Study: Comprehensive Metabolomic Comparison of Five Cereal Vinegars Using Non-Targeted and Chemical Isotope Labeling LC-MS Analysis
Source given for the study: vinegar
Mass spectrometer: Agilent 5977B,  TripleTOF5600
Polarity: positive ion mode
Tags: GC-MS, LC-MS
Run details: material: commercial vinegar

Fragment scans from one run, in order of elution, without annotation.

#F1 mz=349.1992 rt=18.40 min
m/e | 313.1742 | 331.1735 | 295.2010 | 171.1121 | 154.0772 | 331.1602 | 187.1095 | 169.0985 | 120.0836
RelativeIntensity | 100 | 58 | 49 | 46 | 26 | 26 | 19 | 18 | 8

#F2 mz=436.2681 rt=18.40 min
m/e | 436.2668 | 124.0414 | 149.0229 | 67.0591 | 79.0579 | 71.0539 | 57.0354 | 185.1196
RelativeIntensity | 100 | 41 | 14 | 12 | 8 | 5 | 4 | 3

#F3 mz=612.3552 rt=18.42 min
m/e | 357.0758 | 355.0766 | 287.1544 | 357.0570 | 266.9978 | 221.0883 | 386.9376 | 594.2727 | 402.9817 | 356.0611 | 356.0781 | 73.0474 | 268.0083 | 268.9931 | 417.0135 | 155.1037 | 283.0593 | 281.0447 | 282.0594 | 222.0878
RelativeIntensity | 100 | 81 | 45 | 44 | 43 | 39 | 26 | 24 | 20 | 19 | 19 | 18 | 16 | 14 | 14 | 12 | 11 | 11 | 6 | 5

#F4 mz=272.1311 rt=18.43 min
m/e | 178.1225 | 156.8900 | 226.1205 | 81.0677 | 79.0558 | 103.0560 | 91.0494 | 56.0557 | 56.9654 | 151.0146
RelativeIntensity | 100 | 46 | 28 | 17 | 11 | 9 | 9 | 7 | 5 | 4

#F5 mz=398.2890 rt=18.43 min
m/e | 107.0860
RelativeIntensity | 100

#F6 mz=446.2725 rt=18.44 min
m/e | 446.2674 | 211.1386 | 266.0756 | 136.0644
RelativeIntensity | 100 | 92 | 77 | 18

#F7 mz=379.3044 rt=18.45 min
m/e | 236.1337 | 165.0615 | 215.1280 | 95.0805 | 67.0574 | 133.1053 | 333.1058 | 146.0612 | 127.0735
RelativeIntensity | 100 | 93 | 85 | 42 | 36 | 33 | 26 | 17 | 16

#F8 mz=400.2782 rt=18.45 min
m/e | 347.2007 | 128.1049 | 55.9406
RelativeIntensity | 100 | 15 | 10

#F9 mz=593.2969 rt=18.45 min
m/e | 593.3002 | 355.0639 | 446.2258 | 281.0528 | 446.2485 | 349.1778 | 575.2930 | 252.1165 | 73.0471 | 349.1560 | 193.1013 | 147.0624
RelativeIntensity | 100 | 41 | 23 | 21 | 10 | 9 | 7 | 5 | 4 | 3 | 2 | 2

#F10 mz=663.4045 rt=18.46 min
m/e | 663.4047 | 183.1476 | 435.2404 | 548.3383 | 548.3155 | 407.2786 | 322.1754 | 435.2816 | 147.0958 | 548.3618 | 70.0645
RelativeIntensity | 100 | 38 | 22 | 20 | 15 | 13 | 12 | 9 | 5 | 5 | 4

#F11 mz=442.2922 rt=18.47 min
m/e | 184.1327 | 166.1202 | 424.1532 | 212.1205 | 194.1188 | 71.0531 | 86.1023
RelativeIntensity | 100 | 49 | 42 | 37 | 32 | 9 | 5

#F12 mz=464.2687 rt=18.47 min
m/e | 464.2664 | 252.1149 | 351.1736 | 351.1967 | 139.0395 | 166.0893
RelativeIntensity | 100 | 43 | 27 | 15 | 14 | 8

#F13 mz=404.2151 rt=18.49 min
m/e | 291.1339 | 323.2555 | 133.1012 | 69.0734 | 111.0804 | 211.1721 | 291.2072 | 146.0928 | 289.1810 | 143.0765
RelativeIntensity | 100 | 19 | 12 | 12 | 11 | 10 | 9 | 9 | 6 | 4

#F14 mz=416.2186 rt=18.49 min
m/e | 146.0949 | 257.1276 | 186.0924 | 129.0683 | 229.1397 | 305.1736 | 105.0694 | 305.1941 | 212.1001 | 285.1222 | 144.0750 | 118.0592 | 110.0572 | 121.0659
RelativeIntensity | 100 | 55 | 16 | 13 | 13 | 8 | 8 | 7 | 6 | 5 | 5 | 4 | 4 | 2

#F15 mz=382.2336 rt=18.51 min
m/e | 223.1454 | 251.1410 | 112.1130 | 195.1557 | 110.0631 | 195.1434 | 271.2120 | 132.1067 | 139.0829 | 110.0551 | 82.0699 | 169.0957 | 56.0574 | 195.1327 | 70.0675 | 86.0913
RelativeIntensity | 100 | 39 | 27 | 22 | 22 | 18 | 15 | 13 | 9 | 8 | 8 | 7 | 6 | 5 | 5 | 3

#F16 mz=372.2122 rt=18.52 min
m/e | 267.9970 | 251.9673 | 356.0663 | 266.0160 | 266.9964 | 73.0485 | 355.0950 | 282.0555 | 250.9617 | 243.1236 | 249.9912 | 197.1329 | 191.9938 | 356.0808 | 248.9820 | 309.1593 | 309.1866 | 238.1798 | 267.0154 | 74.0473 | 281.9387 | 148.0681
RelativeIntensity | 100 | 47 | 45 | 44 | 39 | 30 | 29 | 26 | 20 | 20 | 19 | 16 | 14 | 11 | 10 | 10 | 10 | 9 | 8 | 7 | 7 | 7

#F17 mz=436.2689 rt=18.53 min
m/e | 436.2708 | 124.0395 | 79.0570 | 149.0253
RelativeIntensity | 100 | 25 | 3 | 1

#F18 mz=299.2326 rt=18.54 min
m/e | 283.0436 | 186.1459 | 250.9953 | 283.0584 | 179.1083 | 156.0974 | 267.0182 | 192.9994 | 101.9494 | 70.0675 | 67.0563 | 91.0542 | 69.0723 | 53.0412
RelativeIntensity | 100 | 64 | 24 | 21 | 16 | 15 | 15 | 13 | 12 | 8 | 7 | 6 | 5 | 4

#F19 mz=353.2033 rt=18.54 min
m/e | 353.2057 | 173.0894 | 197.0307 | 282.1187
RelativeIntensity | 100 | 18 | 9 | 6

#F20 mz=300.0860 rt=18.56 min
m/e | 141.0672 | 169.0628 | 115.0533 | 254.1234 | 197.0573 | 195.0784 | 284.0443 | 108.0707 | 184.8548 | 109.0781 | 240.1089 | 204.0634 | 107.0569 | 103.0547
RelativeIntensity | 100 | 76 | 54 | 50 | 46 | 13 | 12 | 11 | 10 | 9 | 7 | 7 | 2 | 2

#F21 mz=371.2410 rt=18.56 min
m/e | 266.9984 | 250.9658 | 355.0674 | 281.0522 | 371.2424 | 73.0484 | 248.9903 | 265.0247 | 222.9340 | 147.0668 | 207.0331 | 149.0420 | 129.0572 | 178.9614 | 268.9706 | 268.9636 | 206.9975 | 101.0564 | 190.9998 | 133.0086 | 202.9954 | 83.0464
RelativeIntensity | 100 | 42 | 41 | 34 | 30 | 29 | 21 | 16 | 8 | 8 | 6 | 6 | 6 | 5 | 5 | 4 | 4 | 4 | 3 | 3 | 3 | 2

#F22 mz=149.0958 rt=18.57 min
m/e | 65.0404 | 93.0334 | 77.0406 | 133.0097 | 121.0314 | 72.9343 | 80.0241 | 72.9434 | 71.9332
RelativeIntensity | 100 | 27 | 21 | 20 | 19 | 15 | 8 | 4 | 4

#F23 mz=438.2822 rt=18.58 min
m/e | 438.2884 | 392.1105 | 154.0903 | 144.1004
RelativeIntensity | 100 | 13 | 4 | 4

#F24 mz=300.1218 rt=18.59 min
m/e | 141.0699 | 169.0613 | 115.0565 | 240.8815 | 107.0577 | 197.0496 | 132.9125 | 250.9842 | 72.9357 | 186.9271 | 109.0742 | 77.0446 | 68.0540
RelativeIntensity | 100 | 69 | 62 | 33 | 27 | 22 | 18 | 17 | 9 | 7 | 6 | 5 | 4

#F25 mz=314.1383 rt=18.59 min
m/e | 120.0800 | 103.0537 | 268.1390 | 166.0835 | 77.0404 | 149.0614 | 72.0825 | 281.0530 | 93.0682 | 206.9068
RelativeIntensity | 100 | 38 | 17 | 14 | 10 | 5 | 5 | 2 | 2 | 2

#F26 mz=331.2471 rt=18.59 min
m/e | 214.1171 | 186.1252 | 313.0561 | 86.0985 | 98.9834 | 143.0884 | 295.0314 | 144.1040 | 72.0813 | 70.0635 | 81.0666 | 183.0938 | 171.0873 | 158.1149 | 131.0868 | 111.0775
RelativeIntensity | 100 | 42 | 36 | 31 | 26 | 18 | 17 | 12 | 9 | 8 | 5 | 3 | 3 | 3 | 3 | 3

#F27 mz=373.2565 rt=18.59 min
m/e | 268.9937 | 357.0661 | 250.9672 | 266.9963 | 73.0504 | 252.9643 | 267.9951 | 356.1061 | 251.9655 | 355.0550 | 75.0456 | 192.9741 | 270.9843 | 250.9886 | 95.0527 | 74.0511
RelativeIntensity | 100 | 64 | 44 | 36 | 29 | 28 | 27 | 25 | 19 | 11 | 7 | 6 | 5 | 5 | 4 | 3

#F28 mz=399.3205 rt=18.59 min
m/e | 381.3060 | 346.2843 | 363.2888 | 364.2817 | 363.3075 | 209.1117 | 55.0592 | 327.1712 | 72.0805 | 95.0847 | 175.0184 | 145.1061
RelativeIntensity | 100 | 59 | 57 | 35 | 12 | 9 | 8 | 7 | 7 | 6 | 5 | 2

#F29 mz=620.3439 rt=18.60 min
m/e | 620.3417 | 263.1388 | 211.1419 | 410.2161 | 183.1433 | 120.0844 | 217.1168 | 70.0647 | 378.0648 | 358.1944 | 358.2104 | 217.1366
RelativeIntensity | 100 | 32 | 22 | 12 | 7 | 5 | 4 | 4 | 3 | 3 | 3 | 3

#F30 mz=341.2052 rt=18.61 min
m/e | 154.0854 | 229.0450 | 323.0663 | 182.0710 | 91.0564 | 167.0774 | 341.2042 | 109.0755 | 105.0715 | 165.0578 | 159.1181 | 77.0426 | 167.0081
RelativeIntensity | 100 | 61 | 41 | 31 | 25 | 22 | 21 | 18 | 18 | 15 | 15 | 10 | 7
